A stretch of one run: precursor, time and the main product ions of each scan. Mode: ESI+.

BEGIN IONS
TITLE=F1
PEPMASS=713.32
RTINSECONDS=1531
221.032 23
255.272 13
265.028 30
267.159 7
299.201 56
309.072 22
327.041 8
343.086 67
353.135 31
415.212 16
449.475 15
493.334 13
503.172 100
537.226 9
581.273 13
625.267 32
669.292 44
695.268 11
END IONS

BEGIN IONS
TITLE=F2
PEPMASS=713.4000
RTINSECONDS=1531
221.072 20
265.020 46
299.167 55
309.176 38
311.281 11
343.150 79
353.168 30
371.202 9
397.197 19
415.189 11
449.334 12
459.253 16
493.335 10
503.337 100
581.375 23
606.897 8
625.305 48
669.348 66
END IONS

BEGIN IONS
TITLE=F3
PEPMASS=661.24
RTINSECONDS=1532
221.148 10
235.021 9
247.102 12
255.131 7
265.130 8
289.145 10
291.161 100
299.165 13
309.078 9
317.239 10
335.156 28
353.116 8
441.357 8
485.088 8
535.181 28
573.374 27
617.222 34
642.902 11
END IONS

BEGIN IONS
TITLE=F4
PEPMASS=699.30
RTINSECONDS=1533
221.146 39
265.106 42
285.101 52
309.034 67
329.151 83
353.174 42
371.251 9
397.041 15
415.295 17
441.151 16
459.177 19
479.401 16
503.282 100
523.366 15
567.394 13
611.374 37
655.345 58
680.907 12
END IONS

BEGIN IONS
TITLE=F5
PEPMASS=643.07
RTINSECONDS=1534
495.151 17
512.197 7
521.187 9
539.178 16
540.267 2
556.136 78
557.169 8
571.125 8
581.115 5
597.136 5
599.152 37
600.272 5
615.192 100
616.211 15
625.133 17
END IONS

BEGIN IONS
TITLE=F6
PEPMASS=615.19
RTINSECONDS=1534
495.366 4
511.240 3
512.189 3
521.150 92
522.176 12
539.209 100
540.162 28
542.170 37
543.138 6
553.241 5
556.140 62
557.124 10
571.121 41
572.235 6
583.150 9
597.136 45
598.229 5
600.232 5
END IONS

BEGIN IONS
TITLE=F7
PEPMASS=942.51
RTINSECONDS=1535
532.305 8
604.341 20
605.326 16
620.352 13
628.320 8
632.305 8
646.320 15
647.304 8
664.302 44
665.342 16
866.588 16
867.602 13
882.906 10
883.589 100
884.537 54
898.507 8
924.451 26
925.543 15
END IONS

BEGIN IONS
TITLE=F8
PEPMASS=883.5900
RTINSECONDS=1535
531.368 4
532.280 39
533.222 17
544.254 14
545.399 3
586.205 22
587.370 12
588.286 12
589.311 5
590.314 4
604.284 95
605.290 55
606.342 8
865.830 8
866.575 100
867.521 59
868.509 20
869.600 11
END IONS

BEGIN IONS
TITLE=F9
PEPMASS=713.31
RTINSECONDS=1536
221.019 21
265.102 36
267.093 10
299.246 48
309.102 33
343.171 100
353.069 30
371.161 9
397.093 17
415.339 12
441.197 13
449.376 11
459.230 14
493.409 19
503.184 90
581.294 14
625.284 34
669.296 74
END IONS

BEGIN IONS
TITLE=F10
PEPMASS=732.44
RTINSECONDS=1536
265.051 4
299.162 5
309.132 4
343.126 7
344.135 3
353.123 3
397.180 3
503.295 8
504.297 3
625.406 3
669.398 3
713.365 100
714.330 58
715.440 12
END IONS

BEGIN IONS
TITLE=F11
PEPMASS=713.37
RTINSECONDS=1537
221.051 18
255.201 10
265.121 32
299.163 58
309.104 24
343.052 88
353.097 26
397.118 11
415.278 14
441.223 15
449.222 17
459.287 16
485.208 10
493.173 13
503.232 100
581.381 16
625.390 42
669.401 57
END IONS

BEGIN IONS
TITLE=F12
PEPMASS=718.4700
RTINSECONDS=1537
221.013 2
265.090 4
285.082 4
286.131 2
309.065 4
329.238 6
330.149 3
353.139 4
397.123 2
503.283 8
504.272 5
611.309 2
612.368 2
656.262 3
699.359 75
700.316 100
701.354 20
END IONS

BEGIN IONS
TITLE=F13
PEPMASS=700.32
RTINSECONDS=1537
221.177 36
264.994 50
285.123 65
286.134 22
309.067 33
310.046 17
329.201 87
330.173 50
353.154 47
397.153 26
415.281 27
441.194 23
503.263 100
504.276 71
611.309 36
612.384 41
655.280 30
656.272 52
END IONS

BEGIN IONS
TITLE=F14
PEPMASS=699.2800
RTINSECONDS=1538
220.971 40
265.067 41
267.129 10
285.158 71
309.094 43
329.017 100
352.986 26
397.165 13
415.314 15
435.192 12
459.141 19
479.310 12
503.187 97
523.284 19
567.297 19
593.400 15
611.369 54
655.322 68
END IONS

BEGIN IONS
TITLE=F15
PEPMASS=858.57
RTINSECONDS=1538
528.400 82
529.353 25
530.367 32
531.465 7
546.323 100
547.380 34
548.378 38
549.394 9
680.414 3
721.478 7
753.385 2
856.705 4
END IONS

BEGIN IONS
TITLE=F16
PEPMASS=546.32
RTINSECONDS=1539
173.030 3
197.123 3
200.059 4
210.921 3
218.198 5
236.044 100
237.113 9
290.138 7
330.283 9
370.186 5
371.254 4
409.873 4
436.308 5
438.402 2
476.296 5
493.295 2
528.323 95
529.383 37
END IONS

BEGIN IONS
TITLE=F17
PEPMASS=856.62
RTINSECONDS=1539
425.180 3
528.355 86
529.363 23
546.307 100
547.410 29
642.978 3
680.421 3
721.520 3
751.305 3
752.419 3
END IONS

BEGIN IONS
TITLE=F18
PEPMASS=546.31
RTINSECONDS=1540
152.108 2
159.078 3
162.066 3
173.033 3
221.042 2
236.133 100
237.160 7
290.287 4
291.277 2
370.322 6
386.263 2
410.375 3
425.345 5
437.438 3
450.317 2
476.283 4
528.413 97
529.348 23
END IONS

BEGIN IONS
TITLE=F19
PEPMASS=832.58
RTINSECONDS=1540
236.137 2
401.359 2
504.389 65
505.316 14
522.338 64
523.476 18
528.369 46
529.383 12
546.313 100
547.348 30
656.559 2
END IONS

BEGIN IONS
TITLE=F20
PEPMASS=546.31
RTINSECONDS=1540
210.983 2
218.086 6
236.117 93
237.143 7
290.171 11
344.015 3
370.236 6
384.400 2
397.698 2
398.406 5
408.352 3
410.384 7
438.338 3
462.252 3
490.341 7
527.689 4
528.330 100
529.450 28
END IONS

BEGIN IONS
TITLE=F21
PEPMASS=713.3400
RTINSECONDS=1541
221.063 22
255.026 13
265.049 30
299.159 64
309.091 36
311.231 12
343.021 100
353.281 28
397.089 18
415.243 15
441.014 25
449.343 14
493.233 13
503.280 93
537.230 17
581.575 12
625.357 46
669.248 66
END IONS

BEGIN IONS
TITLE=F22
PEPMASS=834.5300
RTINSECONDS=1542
236.106 4
504.362 95
505.343 26
506.404 9
507.446 3
522.387 97
523.404 30
524.367 9
528.346 51
529.375 14
530.387 28
531.421 6
546.364 100
547.381 34
548.422 53
549.352 17
656.517 3
832.586 12
END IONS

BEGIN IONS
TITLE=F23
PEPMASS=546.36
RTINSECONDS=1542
158.989 3
165.063 3
185.175 3
195.047 7
218.180 4
236.080 87
237.228 15
290.141 14
354.133 5
370.133 5
385.096 3
425.268 4
450.203 5
477.426 3
480.689 4
516.573 5
528.311 100
529.411 53
END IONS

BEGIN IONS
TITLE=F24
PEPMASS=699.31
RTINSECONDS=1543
221.017 33
265.007 36
285.187 50
308.677 12
309.292 48
329.149 82
353.111 47
372.892 13
391.062 9
397.039 30
441.168 18
459.319 15
479.254 13
485.286 10
503.255 100
567.270 28
611.331 57
655.318 62
END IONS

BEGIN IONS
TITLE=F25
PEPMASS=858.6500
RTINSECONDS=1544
425.307 2
528.371 81
529.355 28
530.394 25
531.385 8
546.368 100
547.349 29
548.353 32
549.375 9
680.389 3
721.505 3
856.603 7
END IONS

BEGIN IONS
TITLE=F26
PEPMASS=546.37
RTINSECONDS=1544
162.132 7
207.144 3
209.159 3
236.233 100
237.171 31
290.156 12
290.987 3
299.124 3
344.256 7
352.299 4
370.114 13
398.253 6
410.239 5
438.253 4
451.301 3
468.335 3
528.366 100
529.364 82
END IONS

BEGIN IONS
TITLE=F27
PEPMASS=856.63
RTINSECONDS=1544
425.222 4
528.334 75
529.366 23
546.367 100
547.405 31
680.680 2
END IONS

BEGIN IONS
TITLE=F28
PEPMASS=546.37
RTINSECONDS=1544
200.083 2
217.149 2
218.065 3
233.822 2
236.174 77
237.053 5
290.177 7
304.218 3
343.961 4
370.220 7
396.322 3
398.423 3
410.399 4
425.249 4
449.960 2
480.263 3
528.407 100
529.456 23
END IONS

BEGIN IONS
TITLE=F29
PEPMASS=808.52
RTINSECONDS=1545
504.366 55
505.439 16
522.327 100
523.436 31
END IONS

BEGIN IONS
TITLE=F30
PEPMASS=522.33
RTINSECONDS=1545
144.031 7
171.069 3
200.159 5
236.160 95
237.188 10
290.136 10
385.403 3
504.347 100
505.376 24
END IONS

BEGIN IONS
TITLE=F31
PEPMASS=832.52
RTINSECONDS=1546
236.088 3
425.490 3
504.409 65
505.434 14
522.357 67
523.418 18
528.317 48
529.381 15
546.317 100
547.323 30
576.433 2
815.193 3
END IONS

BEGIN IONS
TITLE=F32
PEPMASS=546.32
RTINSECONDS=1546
157.070 6
198.962 3
200.122 14
234.174 7
236.087 98
239.074 7
283.331 4
290.044 16
330.246 7
356.994 5
358.385 8
370.211 16
414.101 4
438.204 4
439.478 4
476.315 5
528.392 100
529.515 33
END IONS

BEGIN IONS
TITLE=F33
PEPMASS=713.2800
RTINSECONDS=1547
221.076 26
255.217 11
265.124 49
299.192 51
309.030 29
343.147 63
353.027 27
397.029 16
415.244 20
449.363 11
459.156 15
493.374 14
503.210 100
518.927 8
537.251 16
581.462 10
625.229 52
669.341 55
END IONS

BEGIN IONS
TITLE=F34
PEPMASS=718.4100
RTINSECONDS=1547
221.028 3
265.100 6
285.118 6
286.098 2
309.081 6
329.078 8
330.113 3
353.245 3
397.177 3
503.238 8
504.289 5
611.271 3
612.299 3
655.360 2
656.393 3
699.340 96
700.314 100
701.375 22
END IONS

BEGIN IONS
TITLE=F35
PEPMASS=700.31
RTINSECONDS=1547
221.116 25
265.085 37
285.073 50
286.258 11
309.117 37
329.047 94
330.248 13
353.162 37
397.039 15
415.247 18
441.299 13
459.260 12
503.204 100
504.269 26
567.237 11
611.300 37
655.234 44
656.373 14
END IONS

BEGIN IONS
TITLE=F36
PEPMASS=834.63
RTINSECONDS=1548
236.106 3
504.371 100
505.405 53
506.380 14
522.320 99
523.365 54
524.447 15
528.339 51
529.351 37
530.385 35
531.374 8
546.385 85
547.401 82
548.387 71
549.391 19
656.412 3
697.376 3
832.599 9
END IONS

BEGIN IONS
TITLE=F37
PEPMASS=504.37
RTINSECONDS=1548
153.897 5
157.099 11
162.084 19
171.219 12
172.224 8
175.099 5
200.005 100
200.987 17
203.219 27
203.989 6
213.224 9
217.929 44
229.238 7
236.088 8
269.221 33
281.203 10
401.284 46
402.105 27
END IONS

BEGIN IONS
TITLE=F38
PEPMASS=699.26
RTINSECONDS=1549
221.098 35
241.161 9
265.099 41
285.117 71
309.173 26
329.157 71
353.084 34
391.414 8
397.134 31
415.150 22
435.410 10
441.236 11
459.326 23
479.363 22
503.268 100
567.274 17
611.351 43
655.277 60
END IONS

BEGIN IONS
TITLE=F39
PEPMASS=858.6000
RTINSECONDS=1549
425.283 2
528.381 78
529.404 25
530.397 20
531.382 5
546.382 100
547.377 36
548.370 21
549.351 6
680.398 3
856.660 6
END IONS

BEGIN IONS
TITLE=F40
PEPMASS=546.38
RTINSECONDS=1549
169.094 3
172.061 3
181.184 3
200.007 4
236.154 100
237.085 11
290.161 8
293.150 3
370.316 9
394.194 6
396.296 3
410.375 3
411.214 5
422.239 3
436.865 3
463.078 4
528.278 90
529.421 54
END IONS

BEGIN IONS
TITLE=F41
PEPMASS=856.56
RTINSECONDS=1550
425.284 3
528.344 70
529.390 18
546.341 100
547.338 24
600.396 2
680.438 3
END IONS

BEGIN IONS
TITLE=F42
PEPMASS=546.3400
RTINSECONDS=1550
169.043 2
197.040 2
200.088 4
218.000 5
236.145 100
237.209 9
290.177 7
318.062 2
355.311 3
370.266 11
382.358 2
425.294 2
437.954 2
528.341 96
529.507 29
END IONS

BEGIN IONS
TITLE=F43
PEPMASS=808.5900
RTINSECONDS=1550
236.160 3
504.393 60
505.388 16
522.347 100
523.358 28
END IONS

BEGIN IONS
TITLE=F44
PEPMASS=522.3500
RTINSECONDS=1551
143.980 4
161.973 3
200.169 3
236.145 100
237.069 6
270.159 2
290.171 4
304.059 2
344.210 7
504.311 77
505.469 16
END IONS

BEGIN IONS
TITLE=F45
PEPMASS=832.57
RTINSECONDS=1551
236.050 2
504.326 62
505.365 15
520.372 2
522.349 62
523.427 18
528.376 45
529.314 12
546.329 100
547.346 28
656.522 2
END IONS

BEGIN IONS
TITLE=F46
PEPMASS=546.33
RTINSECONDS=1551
165.112 4
168.133 5
171.111 5
236.158 88
237.065 5
290.113 3
291.183 3
330.072 8
344.192 4
358.435 5
382.264 3
384.173 3
394.286 3
422.290 5
441.397 4
451.977 6
528.351 100
529.353 22
END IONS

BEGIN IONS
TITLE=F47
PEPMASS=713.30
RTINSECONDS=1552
221.097 37
265.105 50
267.154 9
283.170 8
299.146 73
309.145 23
343.047 94
353.232 33
397.177 27
415.315 10
459.157 8
484.999 10
503.180 100
537.405 14
581.455 10
607.294 11
625.345 52
669.390 48
END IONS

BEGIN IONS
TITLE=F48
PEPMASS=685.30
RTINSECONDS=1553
221.133 25
265.148 50
271.115 59
309.163 49
315.120 91
353.176 34
397.056 38
415.238 24
421.397 17
441.273 13
459.233 13
465.299 24
485.056 8
503.273 100
509.201 13
553.355 13
597.271 43
641.312 85
END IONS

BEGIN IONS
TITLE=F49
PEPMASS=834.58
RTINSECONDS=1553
236.127 4
504.355 82
505.344 48
506.472 11
522.356 89
523.349 44
524.376 12
528.331 50
529.347 37
530.381 21
531.432 5
546.375 100
547.372 63
548.375 36
549.418 9
576.351 2
656.478 3
832.559 13
END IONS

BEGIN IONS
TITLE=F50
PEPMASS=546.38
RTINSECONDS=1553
200.009 3
223.013 3
227.044 2
236.111 75
237.225 16
290.153 14
344.169 3
358.390 4
369.929 13
411.221 3
425.264 4
438.142 4
450.377 3
458.381 2
468.438 8
490.268 3
528.358 100
529.427 35
END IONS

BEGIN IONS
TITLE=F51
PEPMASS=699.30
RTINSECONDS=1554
221.072 28
265.152 30
285.084 40
308.939 36
329.035 46
353.050 18
397.135 19
415.083 12
435.225 16
441.359 13
459.298 24
479.300 11
503.268 100
523.221 11
567.281 15
592.939 10
611.312 32
655.389 37
END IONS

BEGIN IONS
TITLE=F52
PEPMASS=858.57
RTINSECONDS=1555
425.237 2
528.362 86
529.374 24
530.375 12
531.418 2
546.347 100
547.400 32
548.408 14
549.365 4
680.414 2
856.597 6
END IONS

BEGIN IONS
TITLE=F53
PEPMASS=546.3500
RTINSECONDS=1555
169.198 2
236.079 87
237.167 9
290.217 7
291.116 2
317.862 2
319.197 2
330.242 2
358.297 2
370.361 6
410.144 7
425.395 8
436.276 2
468.235 5
476.283 2
528.366 100
529.474 37
END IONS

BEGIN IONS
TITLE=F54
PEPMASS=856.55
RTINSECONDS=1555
425.456 3
528.360 75
529.359 19
546.320 100
547.356 21
600.349 3
681.482 2
END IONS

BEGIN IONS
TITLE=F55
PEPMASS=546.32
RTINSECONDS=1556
162.182 3
181.023 2
195.178 2
200.090 3
236.076 96
237.288 3
290.170 5
294.248 3
316.187 2
370.187 11
386.321 3
396.312 4
425.307 4
426.394 2
462.107 2
476.411 5
528.372 100
529.472 34
END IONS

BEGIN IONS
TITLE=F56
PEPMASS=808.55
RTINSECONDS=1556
236.148 2
504.328 60
505.317 18
522.361 100
523.376 28
END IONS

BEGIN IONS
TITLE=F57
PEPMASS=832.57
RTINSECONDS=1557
236.163 2
504.363 58
505.392 15
522.373 66
523.380 15
528.370 52
529.427 11
546.360 100
547.363 24
576.393 2
656.541 2
728.507 2
END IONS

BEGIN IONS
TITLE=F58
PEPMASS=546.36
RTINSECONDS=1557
156.927 3
173.190 3
174.994 3
204.076 2
234.019 2
236.039 59
237.244 8
290.008 11
291.193 3
330.095 3
370.293 5
398.275 4
476.076 4
528.414 100
529.498 11
END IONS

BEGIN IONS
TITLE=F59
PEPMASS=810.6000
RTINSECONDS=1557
236.143 3
402.280 2
482.420 5
483.466 2
500.458 8
504.349 36
505.346 60
506.351 14
507.423 2
522.361 63
523.351 100
524.369 23
525.445 4
528.356 7
529.358 3
546.319 10
547.387 4
548.428 2
END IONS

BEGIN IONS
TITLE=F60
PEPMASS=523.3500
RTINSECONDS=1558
141.953 3
144.116 7
200.129 2
219.053 2
227.289 2
236.157 100
237.087 33
269.196 3
290.133 8
291.170 5
331.737 4
382.407 4
411.317 5
412.407 2
504.371 60
505.326 76
506.331 12
END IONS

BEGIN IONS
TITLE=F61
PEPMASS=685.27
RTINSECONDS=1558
220.960 31
227.087 17
265.054 43
267.222 10
271.164 45
309.114 32
314.996 74
353.027 26
397.055 23
415.156 22
441.072 14
459.265 15
465.171 13
503.295 100
509.433 13
553.277 10
597.273 41
641.291 51
END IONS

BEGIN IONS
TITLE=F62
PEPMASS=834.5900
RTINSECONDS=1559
236.142 5
402.439 3
504.305 82
505.321 57
506.346 15
522.437 85
523.414 55
524.370 16
528.415 48
529.366 48
530.356 16
531.341 4
546.394 100
547.367 93
548.399 38
549.313 9
656.575 4
832.594 9
END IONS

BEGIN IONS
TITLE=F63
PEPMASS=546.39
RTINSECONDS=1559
159.889 3
162.131 3
236.086 100
237.083 10
290.180 5
316.154 3
330.301 5
370.246 6
396.262 3
410.323 5
422.493 3
436.434 3
438.294 4
468.359 11
476.472 5
480.569 3
528.370 99
529.380 56
END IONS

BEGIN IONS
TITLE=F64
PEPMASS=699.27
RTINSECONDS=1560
221.075 20
265.081 39
285.087 37
309.160 47
329.149 60
353.197 30
371.368 8
397.235 13
415.254 17
435.218 13
459.343 13
479.253 12
503.305 100
523.316 9
549.143 9
567.358 12
611.417 24
655.390 44
END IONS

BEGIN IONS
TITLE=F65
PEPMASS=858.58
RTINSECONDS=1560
425.224 4
528.380 83
529.382 39
530.385 14
531.430 2
546.373 100
547.405 44
548.389 14
549.416 3
680.323 4
856.584 6
END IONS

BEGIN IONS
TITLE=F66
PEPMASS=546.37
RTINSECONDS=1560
159.196 3
200.164 3
218.076 4
234.218 4
236.043 100
237.219 15
290.264 9
344.206 3
370.211 7
371.283 3
385.223 7
396.342 4
410.106 5
425.380 3
436.283 4
476.242 3
528.301 79
529.426 43
END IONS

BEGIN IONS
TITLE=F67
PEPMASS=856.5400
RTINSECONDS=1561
425.269 2
528.389 83
529.352 20
546.353 100
547.459 27
680.493 4
END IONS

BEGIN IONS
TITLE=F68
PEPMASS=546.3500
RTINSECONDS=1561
162.095 4
199.104 2
218.070 6
221.947 3
236.194 100
237.275 5
290.228 10
370.212 13
385.181 3
386.222 4
398.259 4
399.242 2
425.155 6
437.813 4
468.446 5
476.528 4
528.337 89
529.447 22
END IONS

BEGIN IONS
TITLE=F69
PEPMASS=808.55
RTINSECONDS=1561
236.115 2
504.315 57
505.422 14
522.372 100
523.373 23
END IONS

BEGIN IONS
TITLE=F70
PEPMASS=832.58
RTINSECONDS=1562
236.096 2
401.333 2
504.377 66
505.330 18
522.339 72
523.450 17
528.339 49
529.434 13
546.389 100
547.410 27
656.482 2
END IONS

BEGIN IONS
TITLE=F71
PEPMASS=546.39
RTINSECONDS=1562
164.911 7
181.033 7
198.973 4
199.947 10
218.009 4
236.082 100
237.282 8
290.289 10
311.175 5
330.201 5
354.174 4
370.334 24
396.074 8
398.207 4
410.259 4
476.300 6
528.359 93
529.577 40
END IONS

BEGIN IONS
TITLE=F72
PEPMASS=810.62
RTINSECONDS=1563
236.150 2
482.344 4
500.438 6
504.346 42
505.331 59
506.377 14
522.350 71
523.347 100
524.373 22
525.482 4
528.396 4
529.422 3
546.336 8
547.417 4
577.401 2
END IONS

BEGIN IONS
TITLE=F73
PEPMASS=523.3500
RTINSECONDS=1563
144.123 5
162.020 3
172.128 2
201.247 5
203.212 3
218.101 4
236.080 90
237.125 27
238.065 3
290.122 3
291.090 4
385.285 3
401.070 3
410.390 5
425.490 3
504.359 60
505.400 100
506.390 13
END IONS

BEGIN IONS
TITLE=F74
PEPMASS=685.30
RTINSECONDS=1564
221.020 24
226.837 7
265.094 33
271.116 52
309.176 45
315.164 90
353.084 40
397.123 22
415.232 15
421.276 9
459.259 12
465.302 15
485.226 16
503.283 100
553.332 12
597.270 43
641.464 60
667.177 8
END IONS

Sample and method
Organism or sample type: Ostreococcus marinus
MS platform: LTQ XL
Preparation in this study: Total lipid extracts of phytoplankton cultures analysed by LC-MS on an LTQ XL in positive ion mode.
This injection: method: LTQ XL, positive mode; extract: total lipid extract
Study: Eukaryotic marine phytoplankton cultures total lipid extracts positive mode
